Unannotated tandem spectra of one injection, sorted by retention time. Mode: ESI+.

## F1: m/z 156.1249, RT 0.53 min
156.1242, int 999
86.0722, int 148
113.0797, int 129
131.9718, int 67
111.0480, int 60
138.0164, int 54
109.0615, int 49

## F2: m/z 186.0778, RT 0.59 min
140.0719, int 999
117.9767, int 894
186.0797, int 868
116.0701, int 762
114.9752, int 683
123.0146, int 657
163.0323, int 657
139.0414, int 631
140.0902, int 604
163.9678, int 604
96.0802, int 578
133.9438, int 578
139.0040, int 552
87.0444, int 500

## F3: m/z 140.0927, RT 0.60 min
140.0933, int 999
113.9863, int 112
80.9452, int 74
116.9840, int 71
101.9516, int 63
121.0430, int 63
81.0703, int 57
116.0015, int 52
95.9762, int 49

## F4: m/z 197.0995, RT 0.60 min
96.0445, int 999
101.0591, int 626
197.1021, int 573
83.0510, int 235
138.0792, int 139
179.0784, int 107
87.0428, int 90
123.0698, int 87
188.0840, int 87
134.0900, int 81
105.0711, int 75
132.0751, int 69
102.0653, int 61
81.0346, int 58

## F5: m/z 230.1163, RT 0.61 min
230.1139, int 999
182.0898, int 116
198.0554, int 88
178.0339, int 78
145.0791, int 76
144.0780, int 73
146.0949, int 71
179.0224, int 66
102.0568, int 62
132.0087, int 59
134.9439, int 59
121.9689, int 57
137.9639, int 57
206.9642, int 57

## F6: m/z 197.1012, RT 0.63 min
96.0451, int 999
197.0984, int 819
101.0578, int 280
83.0489, int 269
120.9811, int 84
129.0195, int 79
158.0519, int 60
154.9711, int 58
172.9721, int 58
83.0873, int 55
152.0861, int 55
125.9661, int 44
195.1428, int 42

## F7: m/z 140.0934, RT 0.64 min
140.0917, int 999
127.9771, int 88
99.0512, int 80
125.9613, int 74
98.9575, int 66
112.9696, int 56
126.9728, int 48

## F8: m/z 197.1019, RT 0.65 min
96.0445, int 999
101.0618, int 614
197.1012, int 567
83.0510, int 199
97.0482, int 100
195.0389, int 97
100.0755, int 86
190.9669, int 80
78.0356, int 69
137.0803, int 66
88.0488, int 58
151.0768, int 58
188.9843, int 58
190.9984, int 58

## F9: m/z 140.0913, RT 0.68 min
140.0911, int 999
131.9736, int 122
127.9711, int 111
126.9585, int 108
124.0721, int 94
129.9803, int 92
116.9653, int 64
134.0105, int 50

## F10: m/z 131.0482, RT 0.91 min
84.9602, int 999
86.0960, int 634
126.9994, int 523
128.0132, int 523
85.0543, int 507
103.0531, int 428
102.9680, int 381
113.0777, int 365
131.0464, int 285

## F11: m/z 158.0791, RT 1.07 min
158.0820, int 999
125.0038, int 156
106.9940, int 141
130.9442, int 82
112.0735, int 79
153.9526, int 77
113.0275, int 74
115.9752, int 74
90.9498, int 67
114.9705, int 64
128.9506, int 62
130.0535, int 62
152.9963, int 62
121.0605, int 59

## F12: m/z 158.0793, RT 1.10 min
158.0806, int 999
106.9914, int 551
125.0007, int 450
112.0775, int 155
153.9547, int 140
99.0436, int 93
79.0210, int 89
113.0606, int 86
114.9746, int 81
139.0793, int 81
134.9887, int 76
145.9443, int 74
97.0124, int 69
133.9770, int 66

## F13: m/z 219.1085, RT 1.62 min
217.1048, int 999
90.0562, int 985
202.1071, int 668
184.1011, int 310
219.1086, int 288
174.1078, int 281
194.9444, int 274
103.0784, int 267
124.0765, int 239
197.2054, int 232
157.0869, int 218
130.0449, int 197
139.0835, int 176
100.0418, int 162

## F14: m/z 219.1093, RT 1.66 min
217.1042, int 999
202.1016, int 320
194.9426, int 314
219.1123, int 223
195.9542, int 182
170.0065, int 172
149.0117, int 157
156.1012, int 122
200.0874, int 112
184.0930, int 101
195.0452, int 96
142.0863, int 91
100.0775, int 86
148.0580, int 86

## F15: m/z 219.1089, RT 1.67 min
219.1094, int 999
217.1062, int 811
179.0555, int 368
196.9567, int 207
130.0484, int 198
202.1077, int 198
195.0292, int 179

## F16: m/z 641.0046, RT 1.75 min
641.0132, int 999
602.0230, int 811
257.9348, int 449
487.9449, int 376
371.9004, int 362
524.8315, int 348
372.0731, int 319
602.5919, int 319
597.9623, int 261
622.0604, int 261
518.0082, int 246
561.9698, int 246
621.0262, int 232

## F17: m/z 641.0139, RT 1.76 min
602.0211, int 999
217.1103, int 803
411.0316, int 646
436.5180, int 588
450.0465, int 568
414.9713, int 548
623.7488, int 548
592.3217, int 529
504.9410, int 470
453.9981, int 450
565.8586, int 431
602.6274, int 431
394.0600, int 392
499.9925, int 392

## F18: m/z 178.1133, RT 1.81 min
119.0489, int 999
159.9440, int 337
91.0515, int 287
120.0581, int 250
150.0150, int 250
161.9430, int 250

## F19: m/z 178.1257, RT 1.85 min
178.1224, int 999
119.0499, int 360
152.0499, int 116
155.0369, int 103
117.9331, int 91
106.9910, int 60
119.9182, int 60
174.0503, int 60
158.9551, int 55
120.8761, int 53
154.9310, int 48
130.9959, int 43

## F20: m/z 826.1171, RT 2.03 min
622.0286, int 999
188.0723, int 222
205.0957, int 208
616.1546, int 149
623.1666, int 139
507.1438, int 129
623.0297, int 129
763.4678, int 119
245.9337, int 109
377.4342, int 106
198.0467, int 96
246.1369, int 93
475.1337, int 89
170.0621, int 86

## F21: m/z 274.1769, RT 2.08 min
130.0836, int 999
130.1213, int 951
129.0987, int 761
257.1547, int 761
198.1168, int 666
118.0858, int 595
213.0797, int 571
228.1206, int 547
256.1634, int 547
126.0547, int 523
219.9869, int 500
157.1006, int 476
219.0661, int 476
251.0518, int 476

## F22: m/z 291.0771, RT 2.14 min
291.0813, int 999
289.1810, int 424
289.0929, int 270
100.0797, int 139
179.0624, int 136
195.0601, int 134
171.0957, int 125
115.0068, int 105
275.0945, int 105
176.0665, int 102
245.1045, int 96
167.8343, int 93
126.0508, int 87
187.0891, int 87

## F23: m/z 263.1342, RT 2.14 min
261.1297, int 999
263.1337, int 348

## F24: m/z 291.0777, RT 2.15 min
291.0814, int 999
289.0841, int 515
177.0448, int 266
221.0699, int 138
133.0166, int 117
226.0762, int 103
185.1019, int 97
203.0674, int 95
266.0952, int 84
195.0619, int 78
251.0773, int 76
221.1275, int 68
245.1547, int 68
193.1067, int 66

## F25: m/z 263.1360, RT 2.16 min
261.1296, int 999
263.1361, int 293

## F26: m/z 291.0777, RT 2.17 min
291.0807, int 999
289.0895, int 331
195.0527, int 155
251.0864, int 128
115.0061, int 97
207.0538, int 93
265.0909, int 93
273.1182, int 79
269.0849, int 75
275.0887, int 75
177.0438, int 72
247.0752, int 72
84.9697, int 64
285.0696, int 62

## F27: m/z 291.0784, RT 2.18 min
289.0876, int 999
177.0429, int 420
265.0951, int 347
195.0518, int 306
207.0490, int 219
231.0820, int 215
221.0838, int 173
230.1589, int 160
115.0093, int 155
84.0841, int 151
140.0716, int 146
150.0511, int 146
247.0255, int 146
244.1011, int 132

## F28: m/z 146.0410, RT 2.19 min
146.0434, int 999
126.0437, int 533
133.0345, int 345
122.0189, int 274
117.0394, int 153
142.0399, int 137
128.0392, int 133
132.9819, int 133
132.0394, int 129
100.0739, int 114
125.0383, int 114
122.0382, int 106
100.0286, int 102
102.0175, int 98

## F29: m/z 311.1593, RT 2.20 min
311.1584, int 999
236.0953, int 130
212.0421, int 124
271.9174, int 124
274.0976, int 114
275.0739, int 114
309.2191, int 114
151.0615, int 111
264.0768, int 105
180.0193, int 99
203.0483, int 96
232.9421, int 90
234.0302, int 90
246.1062, int 90

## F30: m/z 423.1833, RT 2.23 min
423.1826, int 999
211.0797, int 352
421.1610, int 186
136.0724, int 82
101.0607, int 74
171.8797, int 62
320.0268, int 62
378.1899, int 60
410.4934, int 60
148.0694, int 56
219.0847, int 56
338.1180, int 56
306.1399, int 54
333.0508, int 54

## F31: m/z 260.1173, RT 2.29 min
260.1165, int 999
166.1128, int 186
113.0843, int 84
168.1273, int 63
194.9553, int 56
215.1163, int 56
238.0256, int 56
81.0334, int 55
220.1151, int 55
207.0950, int 53
258.0335, int 53
121.1006, int 51
201.0702, int 51
226.1526, int 50

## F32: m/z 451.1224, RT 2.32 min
451.1213, int 999
305.1519, int 88
129.0731, int 57
292.0474, int 57
313.1031, int 57
147.1159, int 55
251.1509, int 55
122.9943, int 50
194.0634, int 48
271.0878, int 48
331.1735, int 48
181.0277, int 47
195.0552, int 47
449.0727, int 47

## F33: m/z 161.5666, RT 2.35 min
139.0502, int 999
148.0563, int 549
126.0441, int 414
104.0296, int 132
135.0476, int 124
145.0149, int 106
143.0686, int 96
100.0296, int 91
125.0623, int 85
151.0480, int 78
115.0038, int 72
137.1704, int 70
113.9638, int 65
143.0031, int 57

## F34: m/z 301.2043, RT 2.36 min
283.1740, int 999
133.0857, int 257
89.0606, int 238
177.1112, int 139
284.1779, int 129

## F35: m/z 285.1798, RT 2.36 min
89.0606, int 999
133.0856, int 852
283.1733, int 442
177.1104, int 231
134.0892, int 184
90.0638, int 149
178.1145, int 83
285.1791, int 73
195.1219, int 58
221.1375, int 49
239.1442, int 45
107.0693, int 42

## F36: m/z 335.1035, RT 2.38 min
335.1033, int 999
333.1152, int 837
251.0830, int 116
275.1074, int 89
221.0705, int 86
277.0963, int 68
207.0528, int 46
265.0970, int 43
190.1212, int 38
276.1159, int 37
225.0647, int 34

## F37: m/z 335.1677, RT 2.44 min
335.1674, int 999
188.1446, int 130
176.0858, int 117
315.0938, int 88
303.1339, int 83
285.0321, int 76
319.1507, int 72
296.9965, int 67
315.0194, int 67
197.0577, int 65
98.0986, int 63
307.1497, int 63
146.0576, int 61
287.0667, int 61

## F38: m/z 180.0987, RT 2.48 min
180.0983, int 999
157.0784, int 88
126.9444, int 80
120.0797, int 73
150.0922, int 54
111.9679, int 52

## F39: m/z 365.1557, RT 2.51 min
365.1568, int 999
363.1625, int 575
305.1573, int 66
306.1642, int 34
207.0576, int 31
363.1124, int 25

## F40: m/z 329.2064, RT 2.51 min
89.0606, int 999
133.0858, int 949
327.2005, int 922
177.1118, int 370
134.0892, int 107
221.1379, int 76
90.0649, int 66
283.1745, int 64
239.1470, int 62
178.1144, int 50

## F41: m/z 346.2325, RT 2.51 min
327.2014, int 999
133.0860, int 444
89.0609, int 430
328.2046, int 283
177.1118, int 175
183.0775, int 61
344.2285, int 53
329.2079, int 50
283.1746, int 44
134.0890, int 44
221.1385, int 40

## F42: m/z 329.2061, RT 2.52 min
133.0857, int 999
327.2003, int 898
89.0605, int 852
177.1112, int 389
134.0886, int 90
221.1372, int 86
283.1746, int 85
239.1484, int 75
178.1145, int 65
90.0643, int 45
329.2057, int 42

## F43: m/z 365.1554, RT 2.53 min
363.1617, int 999
305.1558, int 115

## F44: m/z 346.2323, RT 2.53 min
327.2003, int 999
89.0606, int 424
133.0856, int 382
328.2040, int 282
177.1113, int 170
344.2284, int 64
221.1365, int 52
329.2051, int 48
183.0778, int 46
134.0895, int 42

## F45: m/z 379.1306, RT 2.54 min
379.1317, int 999
377.1411, int 456
277.0950, int 128
251.0785, int 107
319.1367, int 95
207.0528, int 81
233.0702, int 70
291.1109, int 39
221.0731, int 35
195.0535, int 30
189.0420, int 29
361.1460, int 27
177.0464, int 26
295.1019, int 23

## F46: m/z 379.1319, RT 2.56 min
377.1409, int 999
379.1339, int 454
319.1346, int 142
207.0519, int 46
320.1369, int 43
277.0934, int 43

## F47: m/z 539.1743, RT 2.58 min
539.1751, int 999
419.2311, int 139
239.0835, int 59
537.2339, int 52
536.1773, int 47
243.1096, int 43
536.2400, int 41
437.2416, int 39
458.4999, int 39
231.8764, int 38
475.1248, int 36
491.7205, int 36
521.1556, int 32
184.1055, int 30

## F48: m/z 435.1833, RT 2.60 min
435.1851, int 999
338.3085, int 127
299.1695, int 112
179.0748, int 107
142.0374, int 100
433.2014, int 97
361.1316, int 92
289.1201, int 87
420.0235, int 82
214.0408, int 77
432.2430, int 77
382.9418, int 75
427.9520, int 72
279.1336, int 70

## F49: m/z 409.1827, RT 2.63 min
409.1830, int 999
407.1907, int 257
389.1274, int 18
277.0967, int 18
298.1095, int 18
320.1213, int 18
299.0408, int 17
181.1685, int 16
354.1191, int 14
275.1615, int 14
257.1282, int 13
381.0469, int 13
145.0177, int 12
251.0869, int 12

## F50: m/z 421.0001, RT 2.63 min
421.0023, int 999
419.0062, int 619
375.1727, int 131
419.1453, int 125
391.0201, int 121
336.0915, int 118
374.0181, int 109
205.0914, int 106
205.0215, int 97
269.0457, int 97
153.0992, int 94
291.1271, int 91
353.2713, int 91
221.0149, int 88

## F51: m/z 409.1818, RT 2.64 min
409.1830, int 999
407.1876, int 136
207.0534, int 44
233.0696, int 24
407.1511, int 23
205.0897, int 16
321.1152, int 12
148.0938, int 11
213.0715, int 11
349.1860, int 10
239.0901, int 10
250.1181, int 9
277.0897, int 9
395.1104, int 8

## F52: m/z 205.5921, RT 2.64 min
183.0786, int 999
161.0655, int 800
139.0515, int 310
163.0279, int 291
181.0370, int 155
189.0430, int 122
148.0572, int 115
145.0166, int 113
164.0284, int 57
161.0092, int 52
100.9904, int 47
126.0435, int 46
184.0770, int 46
135.0497, int 40

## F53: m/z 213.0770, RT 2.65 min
213.0743, int 999
182.0604, int 363
205.0136, int 350
147.0365, int 331
160.0427, int 329
178.9989, int 162
146.0426, int 103
195.1070, int 101
116.9734, int 95
148.0395, int 95
161.0529, int 93
133.0855, int 87
139.0594, int 87
150.9935, int 85

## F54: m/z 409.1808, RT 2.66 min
407.1886, int 999
409.1848, int 240
349.1832, int 125

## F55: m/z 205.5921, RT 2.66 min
183.0775, int 999
161.0642, int 631
139.0513, int 269
189.0428, int 184
163.0275, int 178
145.0186, int 120
126.0457, int 80
181.0386, int 80
119.0020, int 57
148.0553, int 54
190.0472, int 54
174.0705, int 42

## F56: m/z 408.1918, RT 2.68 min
408.1918, int 999
349.1823, int 484
350.1855, int 91

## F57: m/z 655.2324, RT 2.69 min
385.2071, int 999
386.2083, int 178
271.0325, int 171
156.0131, int 152
103.0389, int 125
133.0848, int 118
131.0726, int 93
273.0257, int 60
235.1183, int 50
175.0949, int 47

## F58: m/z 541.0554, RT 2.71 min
271.0310, int 999
156.0107, int 567
273.0274, int 120
272.0326, int 107

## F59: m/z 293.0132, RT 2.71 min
293.0116, int 999
193.1358, int 99
266.9293, int 78
185.8883, int 73
219.1475, int 63
291.2569, int 62
240.1086, int 60
259.0727, int 60
241.0276, int 56
230.1247, int 54
207.0122, int 52
233.0232, int 52
247.1418, int 50
171.1116, int 47

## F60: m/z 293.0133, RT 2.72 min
293.0114, int 999
202.1032, int 130
193.1345, int 128
194.1467, int 100
201.1307, int 96
216.1290, int 94
289.0753, int 87
274.1298, int 80
184.0732, int 73
195.1408, int 73
276.1104, int 71
207.1048, int 66
236.0965, int 64
259.0970, int 64

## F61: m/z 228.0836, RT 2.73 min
199.0859, int 999
181.0761, int 490
228.0844, int 315
154.0668, int 141
200.0872, int 100
182.0758, int 73
209.0709, int 59
179.0639, int 42
199.0538, int 42

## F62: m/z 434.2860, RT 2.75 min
415.2532, int 999
89.0607, int 360
133.0857, int 357
432.2798, int 322
416.2575, int 230
177.1116, int 211
227.1033, int 128
221.1379, int 71
417.2592, int 54
371.2271, int 41

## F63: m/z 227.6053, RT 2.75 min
205.0912, int 999
161.0645, int 886
183.0775, int 622
207.0538, int 516
163.0278, int 247
189.0428, int 245
199.0865, int 162
139.0536, int 156
148.0576, int 123
145.0161, int 123
225.0628, int 98
181.0392, int 93
181.0752, int 80
184.0805, int 77

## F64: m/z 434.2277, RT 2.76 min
415.2536, int 999
133.0859, int 408
89.0608, int 391
432.2803, int 309
416.2577, int 226
177.1117, int 198
227.1038, int 175
221.1375, int 70
417.2590, int 44

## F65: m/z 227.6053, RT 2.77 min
205.0901, int 999
183.0783, int 603
207.0541, int 572
161.0636, int 511
163.0270, int 326
189.0435, int 217
145.0189, int 215
181.0359, int 161
225.0629, int 110
126.0458, int 109
174.0696, int 107
139.0518, int 86
89.0620, int 79
148.0562, int 70

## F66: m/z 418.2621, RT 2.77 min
133.0859, int 999
416.2570, int 921
89.0605, int 829
177.1116, int 409
134.0891, int 393
178.1146, int 235
90.0638, int 233
415.2536, int 128
221.1368, int 100
222.1409, int 97
372.2309, int 72
135.0921, int 53
328.2027, int 41

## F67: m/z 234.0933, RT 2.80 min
234.0933, int 999
205.0884, int 216
161.0640, int 210
183.0778, int 206
139.0520, int 87
146.0358, int 75
147.0438, int 73
163.0238, int 68
189.0406, int 61
174.0743, int 59
207.0521, int 39
168.0568, int 38
208.0533, int 37
221.0235, int 37

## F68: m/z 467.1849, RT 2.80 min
465.1929, int 999
467.1865, int 511
407.1885, int 204
349.1816, int 41

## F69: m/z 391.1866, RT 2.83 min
391.1900, int 999
273.1210, int 316
346.2179, int 55
389.1716, int 55
291.1354, int 51
294.1319, int 50
339.6638, int 49
199.2211, int 44
267.0703, int 44
381.1873, int 44
181.0020, int 42
207.0916, int 42
335.1091, int 42
138.0520, int 40

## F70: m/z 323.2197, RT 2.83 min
323.2174, int 999
181.1016, int 486
113.0818, int 208
194.1170, int 202
163.0951, int 146
168.0625, int 132
308.1419, int 132
262.1089, int 123
137.1147, int 117
195.1226, int 117
249.9657, int 114
303.1885, int 108
179.0160, int 100
233.1417, int 97

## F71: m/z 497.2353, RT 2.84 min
497.2349, int 999
495.2416, int 57
321.1214, int 10
89.0610, int 9
266.1042, int 8
351.7288, int 7
160.9947, int 6
113.0813, int 6
251.1194, int 6
210.1453, int 6
262.0451, int 6
139.0693, int 6
199.0622, int 6
236.0698, int 6

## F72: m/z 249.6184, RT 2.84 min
227.1042, int 999
207.0528, int 507
183.0770, int 257
161.0648, int 255
163.0284, int 246
205.0891, int 226
233.0704, int 226
189.0415, int 175
174.0725, int 152
145.0165, int 143
196.0856, int 117
181.0375, int 112
139.0523, int 67
152.0602, int 60

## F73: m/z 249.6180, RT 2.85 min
227.1041, int 999
207.0545, int 514
161.0661, int 437
233.0696, int 417
183.0770, int 414
205.0912, int 404
163.0282, int 370
145.0169, int 164
189.0417, int 152
196.0840, int 125
139.0535, int 115
181.0369, int 106
174.0717, int 100
89.0606, int 97

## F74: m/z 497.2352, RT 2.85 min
497.2349, int 999
495.2400, int 754
437.2357, int 78

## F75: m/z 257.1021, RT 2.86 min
257.1047, int 999
147.0385, int 617
160.0455, int 398
205.0169, int 385
138.0307, int 344
178.9996, int 285
227.1035, int 176
182.0618, int 162
148.0431, int 117
249.0378, int 113
161.0400, int 111
131.9598, int 102
228.1102, int 98
158.9776, int 91

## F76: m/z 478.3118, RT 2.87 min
459.2795, int 999
476.3055, int 516
89.0608, int 512
133.0861, int 500
177.1116, int 226
460.2825, int 222
221.1379, int 80
249.1157, int 60
461.2857, int 50
265.1629, int 43

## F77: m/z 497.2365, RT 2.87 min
495.2412, int 999
437.2352, int 117
497.2393, int 117

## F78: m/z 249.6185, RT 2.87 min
227.1033, int 999
207.0543, int 627
163.0287, int 384
233.0677, int 281
205.0904, int 277
139.0525, int 202
161.0660, int 166
189.0423, int 165
145.0169, int 156
196.0851, int 154
183.0794, int 142
218.0964, int 105
181.0381, int 99
89.0615, int 78

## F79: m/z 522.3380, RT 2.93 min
503.3063, int 999
520.3328, int 898
133.0859, int 467
89.0606, int 418
177.1116, int 226
504.3097, int 223
271.1300, int 155
221.1371, int 75
505.3127, int 53
522.3395, int 45

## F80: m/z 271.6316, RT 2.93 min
249.1170, int 999
207.0538, int 457
251.0808, int 411
227.1040, int 324
233.0686, int 274
183.0783, int 251
205.0907, int 214
161.0666, int 211
163.0276, int 191
189.0426, int 188
145.0171, int 179
196.0858, int 161
181.0389, int 143
218.0997, int 118

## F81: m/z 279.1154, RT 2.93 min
279.1156, int 999
147.0385, int 361
160.0468, int 310
205.0157, int 284
204.0725, int 274
182.0598, int 222
249.0414, int 205
120.0815, int 159
257.1102, int 137
161.0447, int 135
204.0526, int 105
138.0316, int 102
223.0287, int 102
179.0006, int 97

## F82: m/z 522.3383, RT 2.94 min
503.3063, int 999
520.3330, int 905
133.0859, int 438
89.0607, int 433
504.3098, int 245
177.1120, int 222
271.1304, int 115
221.1376, int 78
505.3113, int 50
522.3382, int 45
265.1635, int 44

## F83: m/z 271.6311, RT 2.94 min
249.1175, int 999
251.0790, int 475
207.0543, int 438
227.1030, int 348
233.0697, int 271
161.0650, int 247
163.0283, int 242
205.0919, int 220
145.0176, int 214
174.0720, int 194
189.0434, int 178
183.0786, int 171
218.1005, int 156
181.0368, int 150

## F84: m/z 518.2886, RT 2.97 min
503.3064, int 999
89.0607, int 622
133.0857, int 622
103.0393, int 321
177.1118, int 283
504.3100, int 180
221.1384, int 91
518.2870, int 74
235.1168, int 67
191.0908, int 62
147.0655, int 62
87.0451, int 59
175.0983, int 48
131.0703, int 44

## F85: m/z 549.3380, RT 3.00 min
547.3322, int 999
133.0858, int 922
89.0606, int 738
177.1113, int 541
221.1373, int 195
265.1630, int 92
87.0449, int 75
309.1898, int 69
503.3065, int 65
134.0891, int 62
549.3383, int 61
353.2166, int 51
175.0960, int 49
131.0701, int 46

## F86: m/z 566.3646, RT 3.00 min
564.3591, int 999
547.3322, int 679
133.0859, int 355
89.0607, int 321
548.3354, int 161
177.1114, int 151
293.1433, int 100
566.3653, int 55
221.1375, int 42

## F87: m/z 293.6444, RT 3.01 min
271.1306, int 999
207.0534, int 558
251.0802, int 502
277.0960, int 475
233.0672, int 441
249.1169, int 410
161.0653, int 306
163.0268, int 244
189.0430, int 230
240.1103, int 204
183.0772, int 200
196.0871, int 194
205.0920, int 181
218.0988, int 175

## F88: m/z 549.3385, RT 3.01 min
547.3327, int 999
133.0858, int 834
89.0606, int 619
177.1115, int 555
221.1375, int 209
265.1639, int 108
309.1902, int 81
549.3384, int 68
503.3062, int 63
134.0892, int 61
87.0449, int 58
353.2160, int 54
131.0703, int 53
178.1150, int 51

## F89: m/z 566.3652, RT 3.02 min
564.3590, int 999
547.3322, int 685
133.0860, int 334
89.0607, int 310
548.3356, int 168
177.1118, int 159
293.1431, int 79
566.3638, int 62
221.1375, int 59

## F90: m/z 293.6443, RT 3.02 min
271.1301, int 999
251.0799, int 616
277.0951, int 539
207.0530, int 534
249.1173, int 356
233.0691, int 350
196.0846, int 246
218.0971, int 233
189.0427, int 207
161.0644, int 200
163.0269, int 196
240.1085, int 190
145.0183, int 183
183.0769, int 168

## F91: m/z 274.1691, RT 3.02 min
89.0609, int 999
133.0863, int 830
177.1108, int 345
102.0678, int 200
155.1008, int 189
124.0807, int 164
80.0552, int 154
146.0945, int 153
103.0707, int 64
221.1370, int 64
199.1243, int 58
256.1068, int 51
136.0802, int 44
180.1356, int 42

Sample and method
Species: Homo sapiens
Mass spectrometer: maXis
Study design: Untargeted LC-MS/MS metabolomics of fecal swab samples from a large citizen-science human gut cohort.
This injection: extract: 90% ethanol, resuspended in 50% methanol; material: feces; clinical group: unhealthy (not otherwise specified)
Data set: AmericanGut3K dataset
Accession: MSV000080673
